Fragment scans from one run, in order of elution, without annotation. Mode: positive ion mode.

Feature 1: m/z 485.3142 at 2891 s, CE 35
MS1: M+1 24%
168.930 82
183.191 71
197.045 931
210.990 123
214.968 124
280.966 54
285.159 305
295.062 164
299.258 519
309.080 42
313.202 455
364.857 114
369.094 71
382.663 78
383.268 999
397.240 933

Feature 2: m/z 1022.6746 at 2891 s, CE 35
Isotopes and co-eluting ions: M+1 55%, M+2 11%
433.457 675
646.135 262
772.655 287
794.388 302
889.920 737
891.154 863
948.608 272
949.760 122
979.339 796
995.393 999
1004.722 472

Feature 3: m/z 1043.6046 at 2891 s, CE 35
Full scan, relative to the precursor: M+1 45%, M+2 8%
441.489 206
485.375 704
496.325 410
525.168 571
559.025 397
833.500 999
834.719 380
885.933 111
957.531 205
959.817 148
999.622 214
1013.683 248
1015.422 646

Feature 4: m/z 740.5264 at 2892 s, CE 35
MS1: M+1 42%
599.390 999

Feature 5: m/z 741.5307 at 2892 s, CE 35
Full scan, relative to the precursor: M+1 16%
599.556 352
600.473 999

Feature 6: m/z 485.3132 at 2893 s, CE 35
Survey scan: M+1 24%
183.077 47
197.057 749
211.169 117
215.034 79
285.163 562
291.212 49
295.116 55
299.213 628
308.975 125
313.111 239
368.346 46
369.240 78
383.206 989
397.281 999
444.118 35
449.468 34
466.781 65
467.547 38

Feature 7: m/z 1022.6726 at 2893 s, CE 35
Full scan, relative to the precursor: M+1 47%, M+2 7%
489.085 200
496.538 222
616.530 255
620.095 373
661.395 717
675.163 370
737.410 779
741.570 859
750.704 843
761.728 495
777.950 646
818.164 260
821.416 340
879.256 239
889.884 999
914.525 471
931.569 410
978.672 207

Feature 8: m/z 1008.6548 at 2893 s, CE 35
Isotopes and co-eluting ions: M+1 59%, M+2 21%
418.469 59
520.074 189
546.029 134
568.660 99
590.352 734
666.339 93
682.596 73
700.418 113
752.412 704
764.471 244
787.263 252
814.410 68
846.458 999
869.786 128
877.647 159
920.386 135
965.590 58
990.436 370

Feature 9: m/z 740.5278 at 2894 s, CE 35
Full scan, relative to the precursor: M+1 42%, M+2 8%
599.389 999

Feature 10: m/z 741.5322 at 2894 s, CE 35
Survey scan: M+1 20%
599.556 301
600.507 999

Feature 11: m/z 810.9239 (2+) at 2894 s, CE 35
666.017 271
680.059 954
680.880 110
722.401 114
723.157 112
727.908 52
736.313 999
736.972 888
788.143 378
793.078 95
793.862 75
994.374 64
1065.413 99
1066.382 65
1164.477 255
1165.476 207
1221.501 131
1222.424 97

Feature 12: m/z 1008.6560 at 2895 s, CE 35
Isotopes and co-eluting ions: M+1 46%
335.388 57
364.131 80
388.774 134
548.473 103
590.502 629
618.411 69
653.227 277
672.466 100
693.542 63
725.386 106
752.394 97
811.125 141
820.481 350
846.646 999
897.172 65
922.558 79
949.566 193
990.483 565

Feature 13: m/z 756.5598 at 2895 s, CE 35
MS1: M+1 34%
284.077 44
290.971 33
342.998 34
435.235 33
478.405 37
496.336 164
499.476 168
500.417 411
505.575 49
511.720 91
527.555 36
545.257 45
554.798 139
600.700 36
615.496 999
693.608 43
737.719 35
740.551 54

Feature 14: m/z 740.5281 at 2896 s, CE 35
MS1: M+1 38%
599.414 999

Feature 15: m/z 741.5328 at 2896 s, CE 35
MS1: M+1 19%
599.666 232
600.461 999

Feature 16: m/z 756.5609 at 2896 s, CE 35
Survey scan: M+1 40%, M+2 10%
349.310 40
355.318 32
434.310 41
440.480 53
458.496 31
478.388 142
496.416 275
499.472 244
500.495 260
545.733 54
570.003 60
615.462 999
668.504 33
719.551 48
721.274 70

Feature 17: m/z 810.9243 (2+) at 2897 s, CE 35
666.025 144
679.789 321
680.426 271
722.596 147
727.632 55
736.550 999
737.388 92
787.891 130
788.587 65
793.102 49
794.044 33
994.371 40
1065.391 68
1066.420 36
1164.511 183
1165.504 74
1221.454 84
1222.463 47

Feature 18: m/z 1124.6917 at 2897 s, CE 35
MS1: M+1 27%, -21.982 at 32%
994.557 60
995.587 66
1038.648 38
1065.555 767
1066.632 999
1096.717 39
1105.639 170
1106.597 268

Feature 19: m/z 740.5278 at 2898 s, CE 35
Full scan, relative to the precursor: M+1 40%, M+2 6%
599.402 999

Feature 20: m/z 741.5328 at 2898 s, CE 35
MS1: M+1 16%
599.594 282
600.478 999

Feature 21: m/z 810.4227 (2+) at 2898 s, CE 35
666.090 143
679.887 257
680.492 193
722.669 151
727.772 33
736.679 999
788.166 175
793.025 46
793.907 34
994.472 33
1065.531 92
1066.541 40
1164.595 148
1165.495 82
1221.606 49
1222.549 42

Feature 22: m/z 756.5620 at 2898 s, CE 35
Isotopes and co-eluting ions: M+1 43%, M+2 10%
304.031 63
317.294 37
412.163 48
434.781 57
444.091 41
451.329 55
478.373 61
479.151 50
496.388 168
499.760 295
500.509 104
502.379 37
553.698 128
565.262 41
594.320 79
615.469 999
725.143 91
738.346 150

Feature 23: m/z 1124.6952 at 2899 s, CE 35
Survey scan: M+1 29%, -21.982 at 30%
994.572 74
995.583 72
1038.659 43
1065.594 988
1066.611 999
1095.589 45
1096.677 42
1105.639 222
1106.628 250

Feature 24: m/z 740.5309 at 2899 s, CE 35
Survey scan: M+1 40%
599.426 999

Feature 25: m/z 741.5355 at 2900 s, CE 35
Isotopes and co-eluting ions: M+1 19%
599.559 129
600.536 999

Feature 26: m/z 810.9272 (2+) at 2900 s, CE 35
666.067 132
680.060 413
680.942 65
722.620 103
727.689 39
736.617 999
787.823 95
788.574 100
793.267 39
994.448 33
1065.464 70
1066.496 37
1164.495 140
1165.547 107
1221.402 61
1222.419 39

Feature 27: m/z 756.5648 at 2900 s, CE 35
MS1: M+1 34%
320.705 92
367.958 64
389.783 32
449.005 83
475.764 37
494.131 57
496.439 199
497.266 35
500.165 327
505.738 48
518.222 32
545.137 38
553.365 65
571.458 44
577.347 66
615.538 999
645.403 33

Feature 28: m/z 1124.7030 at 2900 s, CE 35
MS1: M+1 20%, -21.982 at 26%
995.592 68
1038.655 32
1065.620 139
1066.553 999
1067.585 38
1096.714 42
1106.060 52
1106.687 223

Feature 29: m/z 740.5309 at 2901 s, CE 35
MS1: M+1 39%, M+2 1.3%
599.424 999

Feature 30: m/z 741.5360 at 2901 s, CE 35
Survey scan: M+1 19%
599.565 182
600.461 999

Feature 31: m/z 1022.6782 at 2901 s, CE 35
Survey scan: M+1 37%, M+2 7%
496.486 95
637.465 41
666.705 104
670.572 999
696.465 164
715.288 485
728.201 67
861.303 176
949.838 108
995.061 228

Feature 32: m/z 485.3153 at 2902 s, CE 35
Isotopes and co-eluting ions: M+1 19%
155.118 32
169.091 47
183.181 39
196.954 773
210.941 70
215.184 57
285.093 491
295.076 31
299.205 140
308.985 53
313.179 236
327.187 34
359.135 48
364.858 35
369.221 158
378.870 79
383.168 295
397.118 999

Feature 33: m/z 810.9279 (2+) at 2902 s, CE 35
666.012 131
680.073 550
680.935 53
722.641 121
727.653 43
736.589 999
737.383 105
788.035 165
793.170 71
794.017 31
801.565 34
994.445 42
1065.458 75
1066.546 42
1164.484 164
1165.511 91
1221.484 64
1222.592 51

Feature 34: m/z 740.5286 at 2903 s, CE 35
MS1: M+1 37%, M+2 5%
599.388 999

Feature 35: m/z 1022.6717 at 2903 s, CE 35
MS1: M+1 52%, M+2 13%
522.895 429
610.125 379
693.584 260
720.298 421
821.605 493
890.466 389
964.928 999

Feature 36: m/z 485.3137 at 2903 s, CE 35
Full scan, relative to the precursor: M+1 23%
196.971 577
211.031 54
215.108 33
285.112 539
291.248 32
299.216 162
309.135 71
313.152 175
369.246 89
378.729 62
383.196 216
397.165 999

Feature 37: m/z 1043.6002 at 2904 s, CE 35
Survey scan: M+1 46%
470.292 374
484.480 148
487.780 608
496.451 526
497.554 999
607.269 544
672.336 798
677.738 701
697.263 544
759.403 440
833.279 710
834.536 576
929.593 766
939.914 806
1015.510 162
1025.864 902

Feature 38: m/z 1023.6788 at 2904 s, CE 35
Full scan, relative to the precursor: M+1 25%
346.145 235
401.186 719
507.674 962
535.393 279
653.848 999
669.388 538
932.169 388
948.605 763
952.816 496
970.602 366
1004.770 373

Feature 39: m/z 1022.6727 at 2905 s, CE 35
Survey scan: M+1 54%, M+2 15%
506.244 105
741.779 170
790.117 56
828.472 212
841.563 509
889.966 999
904.766 342
912.058 62
936.269 399
986.448 227
990.385 76

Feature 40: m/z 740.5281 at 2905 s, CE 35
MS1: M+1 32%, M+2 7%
598.883 76
599.498 999

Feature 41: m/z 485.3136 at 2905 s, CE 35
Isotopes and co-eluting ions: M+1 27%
196.998 674
211.062 62
215.127 38
280.964 31
285.131 482
291.359 34
299.066 98
309.247 49
313.177 219
369.243 100
378.957 147
383.204 178
397.232 999

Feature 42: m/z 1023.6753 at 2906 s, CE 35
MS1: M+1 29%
605.091 189
650.439 207
661.156 693
749.699 370
757.568 999
878.444 438
891.357 162
965.370 169

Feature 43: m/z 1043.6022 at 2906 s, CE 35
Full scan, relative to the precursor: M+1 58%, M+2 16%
372.451 203
497.488 412
589.685 297
593.300 161
607.167 999
711.164 56
759.629 239
815.078 155
834.095 340
882.712 60
915.981 539
969.277 239
984.566 146
1023.954 67
1026.435 609

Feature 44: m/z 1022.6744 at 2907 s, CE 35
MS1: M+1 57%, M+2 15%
331.978 213
678.717 250
740.249 298
777.844 418
799.744 767
890.657 342
924.714 212
977.281 999

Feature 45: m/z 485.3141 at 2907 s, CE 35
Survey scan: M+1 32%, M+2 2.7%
197.031 643
210.932 35
215.167 47
281.056 38
285.094 507
291.283 33
299.140 91
309.176 68
313.118 162
369.244 102
378.947 74
383.180 206
397.106 999

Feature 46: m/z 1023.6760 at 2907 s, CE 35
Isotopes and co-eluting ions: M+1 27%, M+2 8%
619.393 274
628.747 164
667.111 118
709.599 166
741.226 214
772.280 118
779.320 234
905.507 273
908.469 118
934.720 323
947.547 726
965.588 999

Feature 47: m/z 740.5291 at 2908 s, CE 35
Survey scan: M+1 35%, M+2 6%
599.381 999

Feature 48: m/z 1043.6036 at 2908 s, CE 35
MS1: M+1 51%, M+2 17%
372.246 373
422.481 230
485.476 100
496.512 999
497.475 242
579.498 422
589.261 175
607.180 126
885.934 268
913.754 369
1015.338 474

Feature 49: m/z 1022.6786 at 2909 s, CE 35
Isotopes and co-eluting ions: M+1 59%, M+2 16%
478.304 90
508.116 201
557.498 153
646.519 463
657.889 129
744.294 171
778.869 355
846.280 99
890.046 999
891.371 381

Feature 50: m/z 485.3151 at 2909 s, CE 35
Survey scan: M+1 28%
197.117 623
210.935 37
215.173 54
285.138 473
299.196 150
309.115 51
313.204 220
369.272 94
379.088 48
383.149 187
397.136 999

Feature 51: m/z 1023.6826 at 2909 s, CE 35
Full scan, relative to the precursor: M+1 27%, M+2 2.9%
395.074 500
545.450 198
651.259 519
656.505 635
861.622 999
945.233 474
963.354 208

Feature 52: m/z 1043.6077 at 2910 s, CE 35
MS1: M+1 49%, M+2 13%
418.268 452
485.666 418
496.278 379
497.442 425
669.559 185
719.544 366
833.412 999
841.651 223
965.705 311
1015.380 487

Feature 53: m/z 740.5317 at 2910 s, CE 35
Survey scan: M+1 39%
599.407 999

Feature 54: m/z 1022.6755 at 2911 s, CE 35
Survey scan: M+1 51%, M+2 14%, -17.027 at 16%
496.788 141
674.901 151
677.803 538
789.906 202
799.675 91
851.045 999
890.314 242
986.509 116
1004.778 181

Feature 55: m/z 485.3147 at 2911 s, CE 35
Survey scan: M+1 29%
183.008 32
197.014 643
211.142 51
215.010 67
225.153 32
267.182 32
285.225 426
291.278 47
299.178 139
309.116 58
313.150 333
369.186 160
378.976 87
383.109 304
397.177 999
467.428 58

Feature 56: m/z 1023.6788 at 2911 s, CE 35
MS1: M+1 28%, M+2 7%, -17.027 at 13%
497.276 214
786.212 374
815.116 943
827.822 518
890.880 999
902.739 156
926.664 779
996.707 474
1006.853 736

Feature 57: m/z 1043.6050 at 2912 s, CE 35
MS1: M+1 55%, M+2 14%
386.241 82
419.135 120
425.522 99
485.502 94
496.544 999
497.486 715
551.314 121
636.005 85
638.310 311
656.400 77
687.222 62
826.796 254
833.422 676
835.024 403
868.888 272
937.381 102

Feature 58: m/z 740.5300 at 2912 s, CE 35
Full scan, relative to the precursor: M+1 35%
599.415 999

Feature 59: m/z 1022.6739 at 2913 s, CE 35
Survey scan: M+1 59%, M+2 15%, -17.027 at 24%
371.091 193
457.328 999
523.518 126
549.578 816
611.054 484
647.784 315
678.078 180
707.864 259
721.557 819
808.697 357
889.914 305
918.531 471
995.462 183
1004.563 245

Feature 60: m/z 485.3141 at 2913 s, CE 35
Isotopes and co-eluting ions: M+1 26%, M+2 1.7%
155.177 48
196.987 604
210.949 100
215.136 55
225.026 72
281.036 40
285.120 423
299.184 215
309.180 49
313.111 519
369.223 197
378.926 67
383.236 529
397.114 999
467.398 77

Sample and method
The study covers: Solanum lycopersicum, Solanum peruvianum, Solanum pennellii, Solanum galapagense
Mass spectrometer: LTQ-FT (Thermo Fisher Scientific)
Sample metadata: organism: Solanum pennellii; cultivar: LA0716; tissue: fruit
Dataset: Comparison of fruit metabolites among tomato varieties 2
